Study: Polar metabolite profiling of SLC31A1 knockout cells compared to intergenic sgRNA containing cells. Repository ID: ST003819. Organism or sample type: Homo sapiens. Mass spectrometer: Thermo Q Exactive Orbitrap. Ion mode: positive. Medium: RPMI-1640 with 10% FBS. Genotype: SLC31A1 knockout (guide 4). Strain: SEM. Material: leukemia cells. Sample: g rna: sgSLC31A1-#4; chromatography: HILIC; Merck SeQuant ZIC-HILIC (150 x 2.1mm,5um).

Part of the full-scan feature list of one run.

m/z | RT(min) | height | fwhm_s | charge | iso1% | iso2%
424.144 | 10.31 | 2.2e5 | 16 | - | - | -
166.064 | 10.33 | 1.8e6 | 15 | - | - | -
374.107 | 10.33 | 1.6e6 | 17 | - | - | -
138.055 | 10.33 | 7.9e5 | 16 | - | - | -
184.141 | 10.33 | 5.2e5 | 20 | - | - | -
360.139 | 10.33 | 4.8e5 | 10 | - | - | -
542.135 | 10.33 | 3.2e5 | 14 | - | - | -
266.123 | 10.33 | 3.1e5 | 29 | - | - | -
324.059 | 10.33 | 2.2e5 | 6 | - | - | -
212.055 | 10.35 | 1.8e6 | 28 | - | - | -
196.081 | 10.35 | 9.3e5 | 17 | - | - | -
227.066 | 10.35 | 4.4e5 | 14 | - | - | -
117.066 | 10.35 | 4.2e5 | 25 | - | - | -
194.045 | 10.35 | 4.1e5 | 24 | - | - | -
153.066 | 10.35 | 3.2e5 | 32 | - | - | -
425.118 | 10.35 | 3.0e5 | 13 | - | - | -
197.056 | 10.35 | 2.6e5 | 21 | - | - | -
371.108 | 10.37 | 2.4e5 | 67 | - | - | -
252.048 | 10.39 | 7.6e5 | 15 | - | - | -
340.064 | 10.39 | 4.7e5 | 12 | - | - | -
450.123 | 10.39 | 4.6e5 | 16 | - | - | -
229.082 | 10.39 | 4.1e5 | 43 | - | - | -
166.012 | 10.39 | 3.6e5 | 12 | - | - | -
321.129 | 10.39 | 2.4e5 | 9 | - | - | -
184.024 | 10.39 | 2.3e5 | 10 | - | - | -
215.066 | 10.41 | 8.0e5 | 16 | - | - | -
207.097 | 10.41 | 3.1e5 | 20 | - | - | -
315.118 | 10.41 | 2.8e5 | 32 | - | - | -
276.119 | 10.41 | 2.3e5 | 9 | - | - | -
174.076 | 10.45 | 1.8e6 | 14 | - | - | -
304.102 | 10.45 | 1.7e6 | 62 | 1 | 17 | -
197.092 | 10.45 | 8.7e5 | 30 | - | - | -
197.045 | 10.45 | 7.7e5 | 10 | - | - | -
156.065 | 10.45 | 6.5e5 | 21 | - | - | -
185.056 | 10.45 | 5.9e5 | 18 | - | - | -
245.077 | 10.45 | 5.9e5 | 35 | - | - | -
255.047 | 10.45 | 5.4e5 | 9 | - | - | -
319.113 | 10.45 | 3.7e5 | 62 | - | - | -
323.116 | 10.45 | 3.4e5 | 21 | - | - | -
433.095 | 10.45 | 3.2e5 | 29 | - | - | -
134.118 | 10.47 | 1.1e6 | 20 | - | - | -
167.034 | 10.47 | 6.8e5 | 13 | - | - | -
299.087 | 10.47 | 3.8e5 | 21 | - | - | -
141.018 | 10.47 | 2.7e5 | 17 | - | - | -
139.039 | 10.47 | 2.2e5 | 23 | - | - | -
295.057 | 10.47 | 2.2e5 | 42 | - | - | -
271.043 | 10.47 | 2.2e5 | 29 | - | - | -
155.045 | 10.47 | 2.2e5 | 15 | - | - | -
204.087 | 10.49 | 1.6e6 | 44 | 1 | 11 | -
260.076 | 10.49 | 1.3e6 | 68 | - | - | -
191.066 | 10.49 | 9.9e5 | 13 | - | - | -
171.040 | 10.49 | 7.9e5 | 10 | - | - | -
225.051 | 10.49 | 3.2e5 | 9 | - | - | -
141.066 | 10.49 | 2.8e5 | 48 | - | - | -
187.071 | 10.49 | 2.7e5 | 39 | - | - | -
231.097 | 10.51 | 2.3e6 | 12 | 1 | 9 | -
289.053 | 10.51 | 1.3e6 | 10 | - | - | -
359.108 | 10.51 | 3.2e5 | 57 | - | - | -
201.087 | 10.51 | 3.1e5 | 70 | - | - | -
220.045 | 10.51 | 3.0e5 | 9 | - | - | -
328.103 | 10.51 | 2.3e5 | 16 | - | - | -
173.044 | 10.53 | 8.9e5 | 10 | - | - | -
249.060 | 10.53 | 8.6e5 | 10 | - | - | -
305.027 | 10.53 | 3.4e5 | 8 | - | - | -
155.034 | 10.53 | 3.2e5 | 14 | - | - | -
365.068 | 10.53 | 2.6e5 | 22 | - | - | -
209.003 | 10.53 | 2.4e5 | 21 | - | - | -
326.087 | 10.53 | 2.4e5 | 36 | - | - | -
280.102 | 10.54 | 1.2e6 | 65 | - | - | -
326.108 | 10.54 | 9.1e5 | 45 | - | - | -
217.032 | 10.54 | 8.9e5 | 10 | - | - | -
235.092 | 10.54 | 6.3e5 | 23 | - | - | -
352.104 | 10.54 | 4.9e5 | 17 | - | - | -
389.118 | 10.54 | 2.8e5 | 48 | - | - | -
349.124 | 10.54 | 2.7e5 | 59 | - | - | -
195.050 | 10.54 | 2.7e5 | 5 | - | - | -
196.060 | 10.54 | 2.5e5 | 82 | - | - | -
370.134 | 10.54 | 2.5e5 | 9 | - | - | -
137.023 | 10.54 | 2.2e5 | 9 | - | - | -
249.045 | 10.56 | 1.4e6 | 10 | - | - | -
217.082 | 10.56 | 7.9e5 | 14 | - | - | -
334.113 | 10.56 | 7.6e5 | 51 | - | - | -
392.118 | 10.56 | 6.5e5 | 48 | - | - | -
269.077 | 10.56 | 5.2e5 | 24 | - | - | -
335.108 | 10.56 | 5.0e5 | 37 | - | - | -
356.097 | 10.56 | 2.6e5 | 67 | - | - | -
270.081 | 10.56 | 2.3e5 | 8 | - | - | -
273.072 | 10.58 | 4.6e5 | 39 | - | - | -
316.102 | 10.58 | 4.1e5 | 25 | - | - | -
309.071 | 10.58 | 2.6e5 | 15 | - | - | -
74.060 | 10.58 | 2.5e5 | 70 | - | - | -
349.075 | 10.58 | 2.2e5 | 20 | - | - | -
444.134 | 10.58 | 2.2e5 | 20 | - | - | -
164.055 | 10.60 | 1.8e6 | 10 | - | - | -
232.081 | 10.60 | 1.6e6 | 65 | - | - | -
320.097 | 10.60 | 1.0e6 | 75 | - | - | -
124.039 | 10.60 | 4.2e5 | 76 | - | - | -
439.020 | 10.60 | 3.1e5 | 12 | - | - | -
329.098 | 10.60 | 2.6e5 | 89 | - | - | -
146.081 | 10.60 | 2.2e5 | 24 | - | - | -
352.123 | 10.62 | 1.4e6 | 22 | 1 | 13 | -
139.087 | 10.62 | 1.2e6 | 18 | - | - | -
386.071 | 10.62 | 3.8e5 | 14 | - | - | -
315.082 | 10.62 | 3.8e5 | 27 | - | - | -
440.140 | 10.62 | 2.8e5 | 73 | - | - | -
414.102 | 10.62 | 2.3e5 | 99 | - | - | -
293.098 | 10.64 | 1.6e6 | 43 | - | - | -
332.097 | 10.64 | 9.4e5 | 51 | - | - | -
327.082 | 10.64 | 6.6e5 | 13 | - | - | -
410.129 | 10.64 | 6.0e5 | 60 | - | - | -
226.056 | 10.64 | 5.4e5 | 10 | - | - | -
307.066 | 10.64 | 5.0e5 | 13 | - | - | -
226.035 | 10.64 | 3.9e5 | 27 | - | - | -
426.124 | 10.64 | 3.9e5 | 104 | - | - | -
140.034 | 10.64 | 3.4e5 | 107 | - | - | -
452.139 | 10.64 | 2.8e5 | 53 | - | - | -
386.107 | 10.64 | 2.5e5 | 59 | - | - | -
244.045 | 10.66 | 2.0e6 | 15 | - | - | -
480.134 | 10.68 | 6.7e5 | 13 | - | - | -
374.119 | 10.68 | 3.0e5 | 10 | - | - | -
183.029 | 10.68 | 2.4e5 | 44 | - | - | -
391.086 | 10.70 | 6.0e5 | 20 | - | - | -
431.079 | 10.70 | 2.6e5 | 17 | - | - | -
266.027 | 10.70 | 2.3e5 | 12 | - | - | -
281.077 | 10.72 | 2.4e5 | 18 | - | - | -
209.055 | 10.72 | 2.4e5 | 23 | - | - | -
263.124 | 10.74 | 1.5e6 | 8 | - | - | -
146.980 | 10.74 | 4.9e5 | 88 | - | - | -
468.135 | 10.74 | 3.1e5 | 77 | - | - | -
143.045 | 10.76 | 1.6e6 | 12 | - | - | -
144.982 | 10.76 | 1.2e6 | 99 | - | - | -
316.113 | 10.76 | 5.0e5 | 18 | - | - | -
243.061 | 10.76 | 4.6e5 | 24 | - | - | -
706.655 | 10.76 | 4.5e5 | 23 | - | - | -
154.013 | 10.76 | 4.3e5 | 13 | - | - | -
213.087 | 10.76 | 4.1e5 | 22 | - | - | -
287.087 | 10.76 | 3.9e5 | 102 | - | - | -
105.066 | 10.76 | 2.5e5 | 8 | - | - | -
168.029 | 10.76 | 2.4e5 | 45 | - | - | -
199.035 | 10.76 | 2.2e5 | 6 | - | - | -
145.061 | 10.78 | 1.1e6 | 10 | - | - | -
221.113 | 10.78 | 7.9e5 | 63 | - | - | -
340.123 | 10.78 | 4.9e5 | 24 | - | - | -
823.594 | 10.78 | 4.3e5 | 22 | - | - | -
74.096 | 10.78 | 2.7e5 | 484 | - | - | -
301.053 | 10.78 | 2.3e5 | 23 | - | - | -
180.050 | 10.80 | 7.4e5 | 13 | - | - | -
201.051 | 10.80 | 4.3e5 | 18 | - | - | -
395.128 | 10.80 | 3.4e5 | 17 | - | - | -
466.119 | 10.80 | 3.1e5 | 55 | - | - | -
116.034 | 10.80 | 3.0e5 | 8 | - | - | -
162.040 | 10.80 | 2.9e5 | 16 | - | - | -
195.040 | 10.80 | 2.8e5 | 17 | - | - | -
180.029 | 10.80 | 2.5e5 | 14 | - | - | -
161.056 | 10.81 | 1.8e6 | 22 | - | - | -
198.040 | 10.81 | 1.8e6 | 13 | - | - | -
316.066 | 10.81 | 6.1e5 | 101 | - | - | -
335.073 | 10.81 | 4.6e5 | 9 | - | - | -
365.118 | 10.81 | 4.5e5 | 33 | - | - | -
382.134 | 10.81 | 4.0e5 | 65 | - | - | -
110.024 | 10.81 | 3.7e5 | 9 | - | - | -
279.090 | 10.81 | 3.5e5 | 38 | - | - | -
187.126 | 10.81 | 3.0e5 | 598 | - | - | -
430.097 | 10.81 | 2.7e5 | 105 | - | - | -
349.087 | 10.81 | 2.3e5 | 12 | - | - | -
705.794 | 10.83 | 6.2e5 | 17 | 1 | 63 | -
312.071 | 10.83 | 4.3e5 | 57 | - | - | -
166.078 | 10.83 | 2.2e5 | 9 | - | - | -
706.081 | 10.85 | 1.6e6 | 32 | - | - | -
706.224 | 10.85 | 1.5e6 | 27 | - | - | -
420.113 | 10.85 | 6.2e5 | 53 | - | - | -
398.129 | 10.85 | 4.9e5 | 47 | - | - | -
422.129 | 10.85 | 4.2e5 | 58 | - | - | -
356.118 | 10.85 | 3.8e5 | 28 | - | - | -
432.113 | 10.85 | 3.0e5 | 92 | - | - | -
339.102 | 10.85 | 2.2e5 | 12 | - | - | -
270.061 | 10.87 | 7.9e5 | 46 | - | - | -
346.113 | 10.87 | 2.8e5 | 45 | - | - | -
184.048 | 10.87 | 2.8e5 | 10 | - | - | -
350.108 | 10.89 | 1.8e6 | 28 | 1 | 12 | -
396.113 | 10.89 | 6.8e5 | 89 | - | - | -
275.037 | 10.89 | 4.1e5 | 10 | - | - | -
279.082 | 10.89 | 2.9e5 | 16 | - | - | -
680.478 | 10.89 | 2.3e5 | 62 | - | - | -
444.113 | 10.89 | 2.3e5 | 87 | - | - | -
617.821 | 10.91 | 1.7e6 | 28 | - | - | -
296.097 | 10.91 | 1.6e6 | 74 | 1 | 12 | -
263.087 | 10.91 | 7.8e5 | 16 | - | - | -
362.108 | 10.91 | 6.6e5 | 90 | - | - | -
438.124 | 10.91 | 5.6e5 | 62 | - | - | -
210.040 | 10.91 | 4.0e5 | 23 | - | - | -
285.071 | 10.91 | 3.9e5 | 35 | - | - | -
339.111 | 10.91 | 3.2e5 | 21 | - | - | -
375.103 | 10.91 | 2.8e5 | 24 | - | - | -
405.113 | 10.91 | 2.7e5 | 22 | - | - | -
261.021 | 10.91 | 2.6e5 | 8 | - | - | -
618.197 | 10.93 | 1.5e6 | 28 | - | - | -
302.087 | 10.93 | 1.3e6 | 30 | 1 | 15 | -
706.367 | 10.93 | 1.3e6 | 30 | - | - | -
222.061 | 10.93 | 9.6e5 | 38 | - | - | -
